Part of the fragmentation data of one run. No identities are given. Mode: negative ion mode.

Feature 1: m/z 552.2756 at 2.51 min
mz_values = { 59.0126,78.9580,101.0866,140.0116,151.1919,196.0372,215.9706,215.9971,224.0694,229.1957,242.0801,267.2334,283.2440,314.0641,327.2330,360.4241,456.8369,474.5099,492.3102,531.9854 };
intensity_values = { 11,31,7,12,7,9,29,44,13,12,16,100,43,7,74,6,9,7,11,7 };

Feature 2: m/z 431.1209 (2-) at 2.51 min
mz_values = { 56.1738,57.0084,58.9556,60.7400,78.9585,125.0962,143.0488,152.9956,162.8387,171.0568,173.0582,176.9027,187.0974,199.0373,215.9626,215.9893,231.0091,231.0750,256.4896,265.2838,301.7016,305.9623,350.9951,370.9916,373.4956,385.8203,390.7519,390.9944,411.0046,431.1236 };
intensity_values = { 4,6,4,13,6,6,6,8,5,7,45,5,8,68,30,20,7,100,5,6,10,6,5,8,6,5,6,15,21,17 };

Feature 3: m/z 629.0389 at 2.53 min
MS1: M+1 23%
mz_values = { 60.9715,74.0146,164.0029,390.2200,460.1222,461.0202,501.0076,520.6464,521.0224,609.0263,629.0394 };
intensity_values = { 1,1,1,1,1,2,2,1,1,2,100 };

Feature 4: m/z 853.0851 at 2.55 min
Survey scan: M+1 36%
mz_values = { 60.9134,84.0560,199.8195,213.0146,215.0906,215.1168,336.9985,853.0901 };
intensity_values = { 18,9,8,10,100,31,9,61 };

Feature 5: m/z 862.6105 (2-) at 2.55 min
mz_values = { 60.8505,79.9087,91.9070,100.1744,111.9701,137.0683,164.9772,176.7759,213.0144,215.2859,215.3114,411.2808,435.0206,751.3326 };
intensity_values = { 24,9,10,9,9,9,9,9,23,100,26,8,14,10 };

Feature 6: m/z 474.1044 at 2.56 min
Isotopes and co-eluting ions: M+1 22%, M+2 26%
mz_values = { 125.8724,126.8802,141.8676,157.8625,168.8913,213.0140,277.2175,401.0754 };
intensity_values = { 50,29,11,14,7,5,52,100 };

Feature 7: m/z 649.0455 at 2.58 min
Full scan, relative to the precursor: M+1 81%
mz_values = { 71.0167,78.9578,213.0149,215.1776,215.2042,311.0008,314.0091,347.0132,367.0174,387.0284,435.0235,580.0517,629.0386,649.0463 };
intensity_values = { 1,1,2,5,6,1,1,2,1,1,15,2,4,100 };

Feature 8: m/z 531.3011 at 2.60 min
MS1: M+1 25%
mz_values = { 59.9818,60.9247,96.9592,100.0574,105.9849,125.1328,145.1468,305.2476,306.2538,531.3006 };
intensity_values = { 1,1,6,1,1,1,1,1,4,100 };

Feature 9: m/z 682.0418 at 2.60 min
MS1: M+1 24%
mz_values = { 92.9951,143.0103,213.0143,229.0089,239.0114,296.3181,301.7032,430.3867,453.0331,650.0513,682.0425 };
intensity_values = { 4,22,35,8,5,4,9,4,100,11,44 };

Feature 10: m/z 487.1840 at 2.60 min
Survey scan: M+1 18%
mz_values = { 60.8876,60.8906,73.0398,85.0397,89.0432,114.9044,173.0580,215.1524,215.1792,215.1893,259.1069,487.1845 };
intensity_values = { 11,9,57,11,5,5,9,65,11,5,100,57 };

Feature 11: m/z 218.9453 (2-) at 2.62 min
mz_values = { 50.2024,54.1484,60.7756,60.7786,129.8666,132.9906,154.9929,158.8929,160.8419,170.9874,171.0037,174.9895,175.0374,178.9921,190.9915,198.9819,198.9998,201.8355,201.8800,215.6879,216.1007 };
intensity_values = { 9,9,14,10,15,18,16,9,29,26,8,74,18,39,22,37,36,22,12,100,9 };

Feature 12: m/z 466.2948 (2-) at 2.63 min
mz_values = { 215.7081,215.7345,224.0692,241.2174 };
intensity_values = { 5,11,4,100 };

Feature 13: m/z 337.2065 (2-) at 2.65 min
mz_values = { 60.9250,79.9562,96.9592,122.9748,169.7362,266.9877,268.9829,276.9880,316.9875,337.2062 };
intensity_values = { 2,2,30,2,1,2,2,1,4,100 };

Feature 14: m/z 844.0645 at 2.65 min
mz_values = { 60.9188,60.9219,324.3755,691.3044,702.2961,741.9824 };
intensity_values = { 55,100,42,48,91,46 };

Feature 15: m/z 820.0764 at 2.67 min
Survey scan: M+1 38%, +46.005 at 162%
mz_values = { 84.9349,306.3103,388.6607,604.1273,820.0769 };
intensity_values = { 10,12,14,14,100 };

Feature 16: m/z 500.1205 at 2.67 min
mz_values = { 60.9213,60.9245,78.9584,125.8724,126.8801,140.0119,141.8675,155.8826,157.8629,159.8781,168.8914,196.0372,214.0495,259.2436,303.2336,427.0905,480.0003 };
intensity_values = { 6,5,6,62,32,4,10,4,12,4,9,6,7,10,99,100,4 };

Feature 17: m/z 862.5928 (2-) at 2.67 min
mz_values = { 60.8280,162.2029,162.5361,178.4208,211.9357,213.0144,215.3721,215.3985,239.4156,325.1458,326.7021,353.1573,435.7900,563.1392,663.5624 };
intensity_values = { 22,12,11,11,13,12,100,53,11,12,10,11,12,13,13 };

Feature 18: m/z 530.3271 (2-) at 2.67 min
mz_values = { 60.1645,60.8255,60.8287,76.8456,78.9580,96.9593,169.4670,215.3608,215.3878,271.7044,305.2489,354.2989,443.7597 };
intensity_values = { 4,6,9,4,7,4,5,32,26,5,100,5,4 };

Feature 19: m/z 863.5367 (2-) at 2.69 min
mz_values = { 147.7418,218.9932,347.6571,435.0157,580.0508,793.2416 };
intensity_values = { 20,100,21,80,50,24 };

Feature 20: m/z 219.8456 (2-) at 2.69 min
mz_values = { 129.8662,159.8927,160.8415,161.8566,181.8977,184.8759,201.8343,201.8796,202.8868,219.8454 };
intensity_values = { 2,1,4,1,1,1,2,1,2,100 };

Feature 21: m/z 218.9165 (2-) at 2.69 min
mz_values = { 59.8739,60.8243,64.1994,68.1518,104.8254,107.9204,127.8700,129.8658,132.6294,132.9901,135.0247,154.9925,157.8848,158.8938,160.8417,170.9874,174.9893,175.0372,178.9922,190.9912,198.9823,198.9997,201.8366,215.4122 };
intensity_values = { 7,16,7,6,7,7,10,14,6,11,7,10,9,7,26,20,63,16,32,19,28,42,11,100 };

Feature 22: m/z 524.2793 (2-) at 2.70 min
mz_values = { 51.2363,52.0105,59.0131,60.8262,73.1611,102.4501,162.8942,215.3840,215.4092,283.2444,327.2338,522.1204 };
intensity_values = { 11,9,13,22,10,12,10,26,100,19,26,12 };

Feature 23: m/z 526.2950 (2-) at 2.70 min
mz_values = { 60.8233,66.1352,67.7013,70.7540,78.9580,92.1575,96.5104,114.5102,123.5692,186.0852,187.8136,192.1415,196.0372,199.6955,215.3786,215.4050,241.2176,301.2169,315.3731,329.2488,466.2967 };
intensity_values = { 21,9,10,8,15,8,8,8,8,8,9,8,10,8,58,60,88,10,10,100,10 };

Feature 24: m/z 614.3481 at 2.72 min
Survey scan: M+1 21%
mz_values = { 60.9286,160.8407,215.0597,251.3001,285.2573,301.7015,329.2484,364.7698,379.4525 };
intensity_values = { 16,8,100,5,11,11,45,6,7 };

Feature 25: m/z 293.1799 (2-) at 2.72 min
mz_values = { 96.9591,215.9484,252.9896,272.9956,293.1797 };
intensity_values = { 50,8,4,4,100 };

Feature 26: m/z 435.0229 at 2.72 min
mz_values = { 215.9333,215.9596,321.7159,327.0067,330.9993,347.0105,367.0195,374.9889,394.9990,415.0223,435.0231 };
intensity_values = { 3,2,1,3,1,2,1,1,1,2,100 };

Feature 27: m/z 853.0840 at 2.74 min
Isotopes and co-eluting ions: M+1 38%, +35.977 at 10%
mz_values = { 64.0776,213.0148,219.1140,754.1771,853.0865 };
intensity_values = { 12,22,64,14,100 };

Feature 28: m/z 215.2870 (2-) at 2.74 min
mz_values = { 125.8724,126.8802,127.8694,128.9950,153.1275,157.8627,166.9928,182.8595,194.9869,195.0064,197.1180,219.1192 };
intensity_values = { 100,9,5,5,5,27,10,9,17,7,4,8 };

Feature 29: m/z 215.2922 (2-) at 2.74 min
mz_values = { 125.8725,126.8808,128.9945,157.8624,159.0428,166.9924,182.8593,194.9874,195.0068 };
intensity_values = { 100,8,4,31,5,9,8,20,5 };

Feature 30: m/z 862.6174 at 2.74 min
mz_values = { 60.9197,60.9227,90.9618,137.1726,213.0136,258.1487,319.8000,322.1728,370.3671,503.4176,701.5475,769.8294 };
intensity_values = { 100,65,51,44,52,44,55,49,51,60,80,51 };

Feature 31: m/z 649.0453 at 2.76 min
mz_values = { 53.9168,91.9587,128.8406,213.0139,215.1924,347.0102,367.0201,387.0265,435.0229,521.0242,580.0528,615.5934,629.0341,644.8719,649.0457 };
intensity_values = { 1,1,1,3,20,2,2,1,20,1,2,1,3,1,100 };

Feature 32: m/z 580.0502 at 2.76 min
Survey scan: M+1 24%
mz_values = { 50.0600,310.2784,367.0361,491.0457,540.0391,559.0325,560.0493,580.0504 };
intensity_values = { 1,1,8,1,1,2,1,100 };

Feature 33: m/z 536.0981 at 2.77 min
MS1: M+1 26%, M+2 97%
mz_values = { 71.0057,125.8724,126.8805,141.8680,157.8626,216.0174,427.0906,437.2219,500.1191 };
intensity_values = { 8,53,24,18,10,91,100,11,9 };

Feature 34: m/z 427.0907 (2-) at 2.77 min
mz_values = { 60.7375,80.9640,125.8725,126.8802,157.8625,216.0139,427.0902 };
intensity_values = { 4,4,46,76,8,19,100 };

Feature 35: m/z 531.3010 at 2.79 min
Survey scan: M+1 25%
mz_values = { 60.9238,78.9576,96.9591,170.1416,268.8533,305.2475,306.2535,370.0517,460.3528,463.3498,531.3007 };
intensity_values = { 2,1,6,1,1,2,8,1,1,1,100 };

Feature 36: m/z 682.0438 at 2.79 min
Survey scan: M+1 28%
mz_values = { 143.0110,213.0139,219.1176,239.0119,383.0348,453.0339,650.0544,682.0439 };
intensity_values = { 19,31,17,6,5,100,12,50 };

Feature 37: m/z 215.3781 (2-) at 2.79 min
mz_values = { 125.8724,126.8804,128.9954,157.8625,166.9928,170.8710,182.8607,194.9879 };
intensity_values = { 100,7,5,28,7,4,7,14 };

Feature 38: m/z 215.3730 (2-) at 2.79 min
mz_values = { 125.8724,126.8803,157.8626,166.9921,182.8588,194.9877,219.1009 };
intensity_values = { 100,8,30,8,7,13,7 };

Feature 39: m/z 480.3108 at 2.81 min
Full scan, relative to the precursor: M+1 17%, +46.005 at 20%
mz_values = { 129.8667,255.2332,407.0864 };
intensity_values = { 4,100,8 };

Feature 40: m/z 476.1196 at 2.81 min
mz_values = { 78.9582,125.8725,126.8803,141.8674,157.8622,196.0379,279.2334,403.0908 };
intensity_values = { 4,24,11,5,6,5,100,49 };

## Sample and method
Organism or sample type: Danio rerio
Mass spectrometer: Thermo Q Exactive HF-X Orbitrap
Preparation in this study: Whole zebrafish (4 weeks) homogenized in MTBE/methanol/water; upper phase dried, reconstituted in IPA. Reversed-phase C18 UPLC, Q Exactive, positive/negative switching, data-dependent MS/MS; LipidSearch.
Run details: material: muscle; method: reversed phase C18, positive/negative switching, lipidomics; time: 4 weeks; genotype: wild type; chromatography: Reversed phase; ACQUITY UPLC BEH C18 (100 x 2.1mm,1.7um)
Project: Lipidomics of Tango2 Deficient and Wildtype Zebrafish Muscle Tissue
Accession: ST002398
